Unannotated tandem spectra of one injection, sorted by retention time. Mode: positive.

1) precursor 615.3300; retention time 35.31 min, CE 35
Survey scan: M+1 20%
314.1696:3 431.2719:100 480.2592:5 498.3127:18 597.3342:6

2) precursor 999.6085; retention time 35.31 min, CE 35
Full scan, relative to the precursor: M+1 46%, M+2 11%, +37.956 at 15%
386.2634:10 545.3422:15 607.5986:9 625.5554:9 626.4558:26 646.4149:12 663.5449:10 851.4368:16 869.5238:100 870.5579:10 964.3989:9 970.6003:21 982.5276:64 983.4330:31

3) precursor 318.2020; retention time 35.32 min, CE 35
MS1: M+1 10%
159.0199:13 186.9599:100 201.0801:11 260.9877:3 272.7751:3 300.2144:12 302.6901:3

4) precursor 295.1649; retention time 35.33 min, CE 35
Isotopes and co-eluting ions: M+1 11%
119.0788:4 135.9423:100 166.0772:6 249.0850:26 250.0438:7 277.1685:16 278.1525:84

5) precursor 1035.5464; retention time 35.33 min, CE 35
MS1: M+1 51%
455.2650:18 568.4065:18 639.3020:86 696.4449:29 724.4802:11 734.3716:12 752.4443:95 767.3975:21 851.4263:100 852.6035:16 862.4856:11 880.4752:56 1017.5667:70 1018.5193:23

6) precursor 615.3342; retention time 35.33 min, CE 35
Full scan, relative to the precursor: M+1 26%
314.2643:3 413.2538:3 431.2729:100 480.2610:4 498.2709:20 597.3423:7

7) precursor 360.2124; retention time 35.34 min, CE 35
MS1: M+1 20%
131.9984:4 156.1559:11 189.1505:3 195.0815:5 211.0904:3 223.1693:51 228.0501:11 229.0910:12 241.1203:22 243.1314:10 245.2462:2 324.2112:59 342.1418:100 351.0714:3

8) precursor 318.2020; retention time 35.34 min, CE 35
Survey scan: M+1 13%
159.0640:10 187.0308:100 200.9858:5 269.1940:4 272.1101:2 300.2725:11 301.1017:3

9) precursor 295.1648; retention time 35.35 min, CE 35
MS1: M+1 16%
118.9561:4 135.9562:100 166.1333:5 249.0702:27 250.1799:8 277.0812:11 278.1683:89

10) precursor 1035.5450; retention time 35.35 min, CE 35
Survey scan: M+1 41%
455.2802:20 568.2876:15 639.3004:77 696.3820:32 724.5258:15 734.3980:11 752.3949:76 767.5137:14 851.4824:100 862.4352:14 863.4939:14 880.4705:55 1017.5146:83 1018.6035:28

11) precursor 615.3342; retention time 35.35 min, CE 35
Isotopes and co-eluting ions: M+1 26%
314.2259:3 413.2125:3 431.2902:100 480.2099:4 498.3541:19 597.3704:7

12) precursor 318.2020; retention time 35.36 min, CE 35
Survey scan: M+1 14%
159.1208:11 186.9884:100 201.0635:2 229.1298:3 282.1593:3 288.1694:2 300.1768:7 309.1035:12

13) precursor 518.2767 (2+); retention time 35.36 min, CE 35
426.5438:100 639.3484:3 851.5015:9 852.5054:5

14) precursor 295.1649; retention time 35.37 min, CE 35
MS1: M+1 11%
118.9727:3 132.0228:2 135.9778:100 165.9739:2 249.0661:24 250.1049:8 277.2029:13 278.0656:77

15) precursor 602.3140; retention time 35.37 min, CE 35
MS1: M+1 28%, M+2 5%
355.2310:9 416.3519:3 426.2731:43 453.4787:18 454.1793:58 471.2736:38 486.4160:16 535.9627:24 566.6411:6 567.3666:9 584.3307:100 585.2722:13 592.3786:5 593.2953:4

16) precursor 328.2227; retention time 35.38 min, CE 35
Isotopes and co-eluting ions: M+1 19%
115.9350:3 182.9562:7 185.1233:3 211.0566:50 213.0746:11 215.0762:100 229.0308:2 300.2678:3 306.3136:2 310.2968:9

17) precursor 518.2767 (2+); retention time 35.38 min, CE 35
426.5073:100 427.3677:5 639.3339:3 851.4941:8 852.5377:5

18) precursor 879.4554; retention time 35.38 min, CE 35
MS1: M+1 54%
324.2759:4 342.1143:4 419.3489:3 518.4859:5 536.4260:100 635.4371:2 675.3544:5 762.3803:14 843.4482:9 861.4897:29

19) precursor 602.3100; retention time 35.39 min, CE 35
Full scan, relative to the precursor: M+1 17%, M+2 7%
325.1697:3 355.2458:13 426.1944:43 453.4646:16 454.1911:67 471.3500:46 486.3221:20 522.0211:4 536.0259:24 567.2934:12 583.4971:10 584.3930:100 585.2112:14 592.5137:6

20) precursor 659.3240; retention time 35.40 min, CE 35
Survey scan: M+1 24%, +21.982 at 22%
314.2426:34 397.3332:5 415.2410:8 425.1295:3 478.2310:4 496.2054:22 506.1443:10 524.1984:100 542.3059:49 578.0961:4 623.2911:56 641.2969:96 647.3000:3 649.7615:7

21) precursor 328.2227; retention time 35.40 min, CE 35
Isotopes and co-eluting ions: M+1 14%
116.0122:12 142.9966:7 182.9705:8 191.1311:5 203.2027:12 211.1307:59 213.0246:23 215.1540:100 269.8785:8 279.1155:4 298.2964:7 305.2641:5 310.2250:22 319.2300:15

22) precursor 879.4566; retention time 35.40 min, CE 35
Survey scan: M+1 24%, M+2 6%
324.2857:3 342.2492:3 419.3418:3 518.4124:4 536.4690:100 635.4281:4 675.4063:4 736.3640:2 762.4384:10 843.4283:9 861.4578:26

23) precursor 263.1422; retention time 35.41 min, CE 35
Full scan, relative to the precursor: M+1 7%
103.8844:100 115.9921:22 120.0133:6 131.9021:11 150.0382:5 160.1421:3 205.9992:7 215.1727:31 216.0506:2 217.0723:14 234.8751:3 244.1940:3 245.1430:39 246.1842:23

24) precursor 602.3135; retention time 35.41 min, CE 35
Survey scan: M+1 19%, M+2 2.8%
355.1435:11 426.1639:41 453.2927:12 454.1702:73 471.2223:48 486.2591:15 487.0732:8 522.0631:4 535.9062:32 566.6330:6 567.4290:7 584.3185:100 585.3373:17 592.4402:8

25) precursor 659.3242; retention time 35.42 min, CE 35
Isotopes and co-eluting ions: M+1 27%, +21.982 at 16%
314.2021:30 397.1086:3 415.3806:6 425.1861:3 496.2570:19 506.2166:7 524.1845:100 542.2095:36 553.1332:2 623.2768:47 641.2397:90 642.2300:2

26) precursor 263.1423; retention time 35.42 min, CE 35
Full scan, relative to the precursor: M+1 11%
115.9801:40 119.9565:7 131.9328:28 205.0982:4 206.1089:21 215.0587:55 216.2323:6 217.0914:41 234.7843:4 244.9932:100 246.0473:61 256.9382:2

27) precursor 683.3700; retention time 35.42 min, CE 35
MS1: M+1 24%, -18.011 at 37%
337.2155:6 355.2468:4 409.3073:5 426.2662:7 436.3044:17 454.2880:100 501.2770:9 539.3909:5 550.3609:27 551.3230:38 568.3036:79 664.5101:5 665.4200:7 666.4238:9

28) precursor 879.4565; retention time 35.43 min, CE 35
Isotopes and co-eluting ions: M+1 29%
324.2560:2 342.2134:4 419.3251:2 518.4331:4 536.3484:100 635.5180:4 675.4485:5 762.3668:11 843.4360:5 861.4136:27

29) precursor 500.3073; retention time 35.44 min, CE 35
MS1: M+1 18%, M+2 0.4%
199.1207:3 217.0459:100 284.1141:3 316.1958:16 381.2488:4 482.2640:9

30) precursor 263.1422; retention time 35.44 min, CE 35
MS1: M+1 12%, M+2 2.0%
103.9783:100 115.9152:13 119.8531:2 132.0751:6 205.1696:3 206.0534:4 215.1690:30 217.1149:19 244.1188:8 245.0823:32 246.0555:28

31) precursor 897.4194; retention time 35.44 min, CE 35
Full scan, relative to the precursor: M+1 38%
465.2128:13 532.2091:8 566.3147:13 584.2109:36 631.2850:47 649.1974:13 661.3100:9 697.3332:30 742.3694:13 760.3193:100 778.4568:27 861.3594:10 878.9273:7 879.5458:70

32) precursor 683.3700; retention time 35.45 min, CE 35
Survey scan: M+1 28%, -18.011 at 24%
337.0987:8 409.3318:5 426.3737:8 436.1780:15 454.3591:100 501.4252:5 539.2954:5 550.3088:25 551.3755:47 568.3270:100 644.8804:5 664.3635:5 665.3495:5 666.3785:10

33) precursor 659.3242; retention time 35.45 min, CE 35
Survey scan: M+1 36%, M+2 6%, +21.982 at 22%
197.0726:4 314.1901:32 397.3153:3 415.4127:5 425.0215:3 496.2912:21 506.1417:6 524.2202:100 542.2278:43 577.7016:3 623.2856:49 640.7863:11 641.3949:78 650.2270:3

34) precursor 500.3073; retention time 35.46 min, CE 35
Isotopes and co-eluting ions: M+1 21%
217.0669:100 284.0157:3 316.2000:15 381.2437:3 482.4119:7

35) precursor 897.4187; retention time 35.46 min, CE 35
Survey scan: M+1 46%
465.1161:13 532.3290:8 566.3539:10 584.3229:43 631.4174:45 647.3317:9 649.4031:13 661.3133:9 697.3546:31 742.3489:14 760.4083:100 778.3352:39 861.3834:10 879.4124:83

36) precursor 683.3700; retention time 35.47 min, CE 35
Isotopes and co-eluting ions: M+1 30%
337.0308:7 355.2496:5 409.2967:8 426.2971:10 436.3719:16 454.2774:100 501.3430:4 523.0883:4 539.3336:5 550.3367:28 551.3738:42 568.3452:95 665.4578:3 666.4600:10

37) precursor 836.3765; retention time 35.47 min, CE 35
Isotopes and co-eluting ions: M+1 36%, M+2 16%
464.2667:11 488.2428:12 527.3193:10 544.8168:12 545.4249:100 551.2092:18 590.2365:20 591.2543:10 608.3517:15 800.4876:19 801.3524:25 817.5927:18 818.4372:85 819.4350:27

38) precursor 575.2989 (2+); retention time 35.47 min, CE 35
282.2418:3 299.2182:20 327.2262:5 328.2367:5 426.1870:7 444.4157:3 482.8135:9 557.4276:7 558.3867:3 565.5737:5 659.1159:6 851.5012:100 852.5124:5 964.5130:10

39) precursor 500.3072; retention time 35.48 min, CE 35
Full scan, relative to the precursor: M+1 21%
217.1002:100 239.0146:2 284.0611:3 316.2172:15 381.1654:2 482.2415:8

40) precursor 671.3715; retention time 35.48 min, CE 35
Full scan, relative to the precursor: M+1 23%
212.1445:5 340.3718:3 341.2775:10 358.2084:100 471.3138:22 507.4235:2 525.2763:8 635.4431:4 636.3781:10 653.4122:10 654.4443:9

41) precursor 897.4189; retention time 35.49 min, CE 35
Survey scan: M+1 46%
465.2494:13 532.2046:9 566.3693:10 584.2917:38 631.2993:43 647.2839:7 649.4440:13 661.3878:10 697.4091:35 742.2535:16 760.4226:100 778.3971:30 861.3886:10 879.4320:79

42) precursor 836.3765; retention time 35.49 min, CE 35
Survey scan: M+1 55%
464.3684:9 488.3341:12 516.0526:9 527.3339:13 545.2607:100 551.2827:13 573.1041:10 590.3156:23 608.3596:17 800.2668:15 801.4222:24 817.6003:12 818.4665:75 819.4271:16

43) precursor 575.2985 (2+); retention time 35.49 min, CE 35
281.1519:3 282.1395:3 299.1484:24 426.3781:7 483.0421:7 483.8280:3 557.5997:7 558.4551:4 566.1306:3 659.3271:3 753.2816:3 851.5076:100 852.5181:34 964.5810:8

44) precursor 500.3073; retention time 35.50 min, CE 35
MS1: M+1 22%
199.0337:4 217.0629:100 218.0663:37 284.1260:2 316.1689:12 317.1817:7 381.2535:3 482.2974:6 483.3983:8 492.0399:4

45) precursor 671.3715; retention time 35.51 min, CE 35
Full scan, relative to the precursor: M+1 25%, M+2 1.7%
212.1239:6 323.1382:2 341.2960:8 358.2217:100 471.4181:24 507.2831:4 525.3422:9 635.5250:4 636.3891:10 653.3146:10 654.4301:9

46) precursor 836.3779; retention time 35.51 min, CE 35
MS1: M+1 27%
464.1592:11 488.1871:13 516.1526:10 527.1946:15 545.2734:100 551.2543:11 590.2452:22 591.2124:11 608.3109:18 800.4190:15 801.3820:19 817.7571:15 818.4693:81 819.4766:20

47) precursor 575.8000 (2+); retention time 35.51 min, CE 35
282.1080:3 299.1729:26 300.1788:2 426.2484:5 483.0114:11 557.4634:7 558.3817:3 566.0749:2 851.4986:100 852.5359:35 964.5731:6 965.5807:3

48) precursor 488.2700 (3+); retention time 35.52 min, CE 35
200.7279:14 228.0237:15 228.9565:14 246.1851:62 357.2180:56 371.2478:29 399.2422:43 426.8365:47 443.3819:12 453.1326:12 470.2958:100 471.2210:30 639.5717:15 640.1974:11

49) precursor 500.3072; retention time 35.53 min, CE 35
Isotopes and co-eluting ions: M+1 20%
199.1243:3 217.0948:100 218.1063:16 284.0898:3 316.1721:13 317.3170:4 381.1883:3 482.3073:7 483.4250:3

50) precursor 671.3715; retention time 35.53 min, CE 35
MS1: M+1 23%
211.9877:5 341.2116:10 358.1931:100 471.3597:25 507.2917:3 525.3286:7 635.4426:4 636.3803:8 653.2996:14 654.3369:7

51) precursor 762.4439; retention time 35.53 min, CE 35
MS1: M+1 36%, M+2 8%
426.2338:18 598.6116:15 631.3628:16 647.5148:45 657.8747:18 663.7315:20 672.1788:100 704.8463:27 733.7378:12 741.4247:17 744.5614:34 745.4088:21 750.5670:21 753.5185:30

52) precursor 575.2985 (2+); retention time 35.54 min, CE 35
281.1797:3 282.1743:4 299.1661:25 300.2214:3 426.4271:5 444.2825:3 483.1035:12 557.2614:4 558.2537:4 753.4071:4 851.4745:100 852.5095:36 964.5210:7 965.5330:4

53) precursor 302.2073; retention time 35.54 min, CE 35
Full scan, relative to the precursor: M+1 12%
131.9403:2 143.0081:15 157.1111:3 171.0392:100 185.0674:47 284.2427:9 293.1241:3

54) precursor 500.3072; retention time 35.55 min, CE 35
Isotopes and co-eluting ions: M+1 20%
199.1582:3 217.0939:100 218.1987:12 316.1704:13 317.2461:4 381.1342:4 482.2544:7 483.3347:3

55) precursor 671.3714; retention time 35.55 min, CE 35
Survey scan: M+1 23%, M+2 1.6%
212.0687:5 324.1584:2 341.2301:7 358.2253:100 359.2109:15 471.2932:20 472.3895:5 502.2757:6 525.3400:7 636.3574:8 637.3806:4 653.3665:10 654.3550:12 655.3930:3

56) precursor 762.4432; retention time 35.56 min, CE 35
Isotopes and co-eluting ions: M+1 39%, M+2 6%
426.1665:41 445.3712:19 578.5637:22 582.1710:19 647.5729:69 663.6297:40 671.9216:100 693.8525:26 704.7639:67 705.4706:21 741.4367:24 744.3640:28 745.4611:77 753.8350:52

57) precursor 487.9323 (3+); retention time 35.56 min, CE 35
228.1184:14 229.1260:23 242.1618:14 246.1440:76 357.0052:42 371.2889:37 375.1979:15 399.3308:64 426.8603:100 443.3850:23 470.2185:93 471.2136:40 479.1442:15 639.7806:91

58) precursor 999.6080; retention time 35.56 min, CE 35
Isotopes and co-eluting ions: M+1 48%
386.1834:9 647.4777:16 663.4875:9 664.5149:14 733.1429:8 757.9323:7 852.5585:11 853.6249:9 869.6378:19 870.5498:100 967.3020:13 971.6328:39 983.5049:52 984.3984:41

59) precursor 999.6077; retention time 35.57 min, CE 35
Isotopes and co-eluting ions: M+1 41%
500.1967:24 663.4253:16 733.4459:10 755.6435:8 823.4985:12 851.6028:21 869.5273:100 910.3021:9 939.7944:10 947.5894:11 964.2668:8 970.6670:21 982.4661:26 983.4661:19

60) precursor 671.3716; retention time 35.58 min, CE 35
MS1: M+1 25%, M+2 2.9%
212.0453:5 341.2311:8 358.2147:100 359.2954:15 471.2765:19 472.4249:5 502.3539:6 525.2950:8 635.2738:3 636.3609:11 637.3853:4 653.3904:10 654.3564:13 655.4247:3

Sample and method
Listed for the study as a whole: food metagenome, blank sample
Instrument: LTQ-FT (Thermo Fisher Scientific)
Sample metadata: food: Natto; organism: food metagenome
Title: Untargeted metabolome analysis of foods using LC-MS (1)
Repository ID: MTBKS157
